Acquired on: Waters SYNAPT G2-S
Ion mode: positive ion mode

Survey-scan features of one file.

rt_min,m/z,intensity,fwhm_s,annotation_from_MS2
4.61,472.037,1.3e4,28,
4.61,193.062,1.2e4,13,
4.61,293.138,1.2e4,13,
4.61,391.133,9.2e3,20,
4.61,114.066,4.8e3,16,
4.61,294.008,1.7e3,12,
4.61,235.131,1.4e3,33,
4.67,286.200,1.8e3,16,
4.67,457.203,1.4e3,51,
4.75,165.091,1.4e3,23,
4.80,167.071,1.9e3,23,
4.80,121.065,1.8e3,24,
4.80,411.162,1.5e3,20,
4.80,379.099,1.5e3,15,
4.86,137.988,2.7e3,213,
4.94,369.151,1.5e4,16,
4.94,330.227,1.4e4,24,
4.94,180.102,9.8e3,16,
4.94,151.075,4.5e3,16,
4.94,345.179,1.6e3,31,
4.99,305.185,7.6e3,28,
4.99,267.120,7.4e3,20,
4.99,203.106,2.6e3,13,
5.07,303.086,1.3e4,20,
5.21,195.912,2.7e3,105,
5.21,233.079,2.3e3,28,
5.27,286.201,6.1e5,12,
5.27,227.128,2.1e4,12,
5.40,247.132,7.5e3,21,C15H19O3+
5.40,485.139,2.2e3,21,
5.40,123.081,2.0e3,16,
5.40,229.122,1.9e3,13,
5.46,463.156,4.5e4,13,C21H28NaO10+
5.46,151.076,1.8e4,13,
5.46,497.140,5.3e3,16,
5.54,163.076,2.7e3,28,
5.54,401.177,1.8e3,16,
5.67,327.167,2.1e3,36,
5.73,286.201,3.3e4,16,
5.73,125.096,2.9e3,28,
